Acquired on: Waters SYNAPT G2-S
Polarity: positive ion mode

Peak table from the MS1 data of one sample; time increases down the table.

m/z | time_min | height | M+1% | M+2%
141.982 | 1.01 | 2.2e3 | - | -
183.970 | 1.01 | 2.0e3 | - | -
134.939 | 1.01 | 2.0e3 | - | -
226.917 | 1.01 | 1.9e3 | - | -
302.853 | 1.01 | 1.7e3 | - | -
101.956 | 1.01 | 1.6e3 | - | -
111.003 | 1.01 | 1.5e3 | - | -
244.936 | 1.01 | 1.5e3 | - | -
224.004 | 1.01 | 1.4e3 | - | -
248.883 | 1.01 | 1.3e3 | - | -
458.928 | 1.01 | 1.3e3 | - | -
267.187 | 1.01 | 1.2e3 | - | -
157.899 | 1.01 | 1.2e3 | - | -
170.949 | 1.01 | 1.2e3 | - | -
272.903 | 1.01 | 1.2e3 | - | -
268.903 | 1.01 | 1.2e3 | - | -
197.902 | 1.01 | 1.2e3 | - | -
228.872 | 1.01 | 1.1e3 | - | -
376.896 | 1.01 | 1.1e3 | - | -
204.906 | 1.01 | 1.1e3 | - | -
237.134 | 1.01 | 1.1e3 | - | -
334.894 | 1.01 | 9.8e2 | - | -
414.332 | 1.01 | 9.6e2 | - | -
185.917 | 1.01 | 9.6e2 | - | -
209.946 | 1.01 | 9.1e2 | - | -
282.902 | 1.01 | 9.0e2 | - | -
311.871 | 1.01 | 9.0e2 | - | -
235.891 | 1.01 | 8.0e2 | - | -
129.899 | 1.01 | 7.9e2 | - | -
121.953 | 1.01 | 7.7e2 | - | -
192.888 | 1.01 | 6.3e2 | - | -
250.879 | 1.01 | 6.1e2 | - | -
139.986 | 1.03 | 3.7e3 | - | -
115.958 | 1.03 | 1.3e3 | - | -
298.128 | 1.05 | 4.7e3 | - | -
136.059 | 1.05 | 3.7e3 | - | -
282.933 | 1.05 | 1.3e3 | - | -
220.949 | 1.07 | 5.1e3 | - | -
110.064 | 1.07 | 3.5e3 | - | -
313.071 | 1.08 | 1.1e4 | - | -
288.951 | 1.08 | 1.0e4 | - | -
617.216 | 1.08 | 4.2e3 | - | -
320.116 | 1.08 | 3.8e3 | - | -
325.250 | 1.08 | 3.4e3 | - | -
440.939 | 1.08 | 3.3e3 | - | -
320.906 | 1.08 | 3.3e3 | - | -
329.049 | 1.11 | 9.8e3 | - | -
479.078 | 1.11 | 8.7e3 | - | -
463.100 | 1.11 | 8.6e3 | - | -
359.046 | 1.11 | 7.8e3 | - | -
533.065 | 1.11 | 7.8e3 | - | -
200.050 | 1.11 | 6.9e3 | - | -
517.087 | 1.11 | 6.4e3 | - | -
209.020 | 1.11 | 6.2e3 | - | -
465.059 | 1.11 | 5.4e3 | - | -
683.096 | 1.11 | 5.1e3 | - | -
615.090 | 1.11 | 5.0e3 | - | -
887.116 | 1.11 | 4.8e3 | - | -
751.102 | 1.11 | 4.6e3 | - | -
955.126 | 1.11 | 4.4e3 | - | -
871.141 | 1.11 | 4.2e3 | - | -
599.112 | 1.11 | 4.1e3 | - | -
411.073 | 1.11 | 3.9e3 | - | -
495.057 | 1.11 | 3.8e3 | - | -
345.027 | 1.11 | 3.7e3 | - | -
301.108 | 1.11 | 3.5e3 | - | -
1023.131 | 1.11 | 3.2e3 | - | -
319.262 | 1.11 | 3.0e3 | - | -
456.916 | 1.11 | 2.6e3 | - | -
156.078 | 1.11 | 2.5e3 | - | -
848.979 | 1.11 | 1.8e3 | - | -
260.921 | 1.13 | 9.4e3 | - | -
244.943 | 1.13 | 9.1e3 | - | -
294.970 | 1.13 | 8.6e3 | - | -
614.926 | 1.13 | 8.4e3 | - | -
124.918 | 1.13 | 8.1e3 | - | -
464.935 | 1.13 | 7.3e3 | - | -
380.952 | 1.13 | 6.3e3 | - | -
872.976 | 1.13 | 5.9e3 | - | -
216.028 | 1.13 | 5.7e3 | - | -
342.903 | 1.13 | 5.7e3 | - | -
1023.050 | 1.13 | 3.0e3 | - | -
303.262 | 1.13 | 2.3e3 | - | -
327.266 | 1.13 | 2.0e3 | - | -
104.099 | 1.15 | 3.6e3 | - | -
175.124 | 1.16 | 2.4e3 | - | -
383.095 | 1.18 | 1.1e4 | - | -
335.136 | 1.18 | 8.1e3 | - | -
284.150 | 1.18 | 7.7e3 | - | -
399.072 | 1.18 | 5.8e3 | - | -
399.202 | 1.18 | 5.4e3 | - | -
250.114 | 1.18 | 5.4e3 | - | -
133.094 | 1.18 | 5.1e3 | - | -
443.117 | 1.18 | 1.9e3 | - | -
291.160 | 1.20 | 1.1e4 | - | -
534.234 | 1.20 | 1.0e4 | - | -
333.101 | 1.20 | 9.0e3 | - | -
331.062 | 1.20 | 8.9e3 | - | -
247.160 | 1.20 | 8.4e3 | - | -
349.076 | 1.20 | 6.4e3 | - | -
441.168 | 1.20 | 4.5e3 | - | -
729.246 | 1.20 | 4.0e3 | - | -
260.076 | 1.20 | 3.9e3 | - | -
315.086 | 1.20 | 3.4e3 | - | -
114.049 | 1.20 | 3.2e3 | - | -
267.030 | 1.20 | 3.0e3 | - | -
242.061 | 1.20 | 2.7e3 | - | -
144.064 | 1.20 | 2.5e3 | - | -
656.214 | 1.20 | 2.4e3 | - | -
556.267 | 1.20 | 2.1e3 | - | -
550.103 | 1.20 | 2.0e3 | - | -
536.249 | 1.20 | 2.0e3 | - | -
317.044 | 1.20 | 1.6e3 | - | -
126.050 | 1.20 | 1.5e3 | - | -
403.011 | 1.20 | 1.3e3 | - | -
552.220 | 1.20 | 1.2e3 | - | -
530.229 | 1.21 | 7.9e3 | - | -
115.081 | 1.21 | 7.0e3 | - | -
526.177 | 1.21 | 6.5e3 | 32 | -
455.188 | 1.21 | 5.4e3 | - | -
541.269 | 1.21 | 4.5e3 | 32 | -
542.197 | 1.21 | 3.9e3 | - | -
572.245 | 1.21 | 3.3e3 | - | -
240.037 | 1.21 | 3.2e3 | - | -
690.314 | 1.21 | 3.2e3 | - | -
706.290 | 1.21 | 2.7e3 | - | -
263.147 | 1.21 | 2.5e3 | - | -
391.122 | 1.21 | 2.5e3 | - | -
348.069 | 1.21 | 2.4e3 | - | -
424.117 | 1.21 | 1.8e3 | - | -
381.088 | 1.21 | 1.8e3 | - | -
446.105 | 1.21 | 1.7e3 | - | -
546.249 | 1.21 | 1.6e3 | - | -
546.232 | 1.21 | 1.5e3 | - | -
760.224 | 1.21 | 1.5e3 | - | -
705.327 | 1.21 | 1.3e3 | - | -
679.273 | 1.21 | 1.2e3 | - | -
499.247 | 1.21 | 8.8e2 | - | -
337.152 | 1.23 | 1.0e4 | 19 | -
454.227 | 1.23 | 8.7e3 | - | -
444.199 | 1.23 | 7.9e3 | 27 | -
559.196 | 1.23 | 7.9e3 | - | -
614.297 | 1.23 | 6.2e3 | 49 | -
558.189 | 1.23 | 5.3e3 | - | -
132.099 | 1.23 | 5.2e3 | - | -
292.133 | 1.23 | 5.2e3 | - | -
649.253 | 1.23 | 5.1e3 | 39 | 26
274.118 | 1.23 | 4.8e3 | - | -
689.347 | 1.23 | 4.7e3 | 31 | -
622.285 | 1.23 | 4.6e3 | - | -
186.976 | 1.23 | 4.1e3 | - | -
550.204 | 1.23 | 3.9e3 | - | -
524.240 | 1.23 | 3.9e3 | - | -
494.230 | 1.23 | 3.8e3 | - | -
436.211 | 1.23 | 3.7e3 | - | -
364.157 | 1.23 | 3.4e3 | - | -
644.362 | 1.23 | 3.2e3 | - | -
443.694 | 1.23 | 3.0e3 | - | -
512.233 | 1.23 | 2.8e3 | 43 | -
273.147 | 1.23 | 2.8e3 | - | -
696.332 | 1.23 | 2.7e3 | - | -
452.187 | 1.23 | 2.5e3 | - | -
237.023 | 1.23 | 2.4e3 | - | -
469.140 | 1.23 | 2.3e3 | - | -
297.058 | 1.23 | 2.3e3 | - | -
349.176 | 1.23 | 2.3e3 | - | -
597.118 | 1.23 | 2.2e3 | - | -
499.158 | 1.23 | 2.2e3 | - | -
216.099 | 1.23 | 2.0e3 | - | -
349.065 | 1.23 | 2.0e3 | - | -
525.251 | 1.23 | 2.0e3 | - | -
648.245 | 1.23 | 1.8e3 | - | -
364.080 | 1.23 | 1.7e3 | - | -
226.087 | 1.23 | 1.6e3 | - | -
657.191 | 1.23 | 1.6e3 | - | -
252.129 | 1.23 | 1.6e3 | - | -
508.163 | 1.23 | 1.6e3 | - | -
497.110 | 1.23 | 1.6e3 | - | -
390.119 | 1.23 | 1.6e3 | - | -
529.178 | 1.23 | 1.4e3 | - | -
196.986 | 1.23 | 1.4e3 | - | -
289.030 | 1.23 | 1.4e3 | - | -
336.055 | 1.23 | 1.3e3 | - | -
482.264 | 1.23 | 1.3e3 | - | -
734.302 | 1.23 | 1.2e3 | - | -
744.243 | 1.23 | 1.2e3 | - | -
134.042 | 1.23 | 9.6e2 | - | -
541.237 | 1.25 | 9.5e3 | 48 | -
370.133 | 1.25 | 9.1e3 | 34 | -
619.233 | 1.25 | 7.6e3 | 27 | -
337.063 | 1.25 | 6.7e3 | 27 | -
560.206 | 1.25 | 5.7e3 | - | -
138.052 | 1.25 | 5.5e3 | - | -
568.201 | 1.25 | 5.2e3 | 39 | -
618.226 | 1.25 | 5.1e3 | - | -
566.180 | 1.25 | 5.0e3 | 32 | -
371.138 | 1.25 | 4.4e3 | - | -
561.213 | 1.25 | 3.9e3 | - | -
451.180 | 1.25 | 3.8e3 | - | -
112.045 | 1.25 | 3.7e3 | - | -
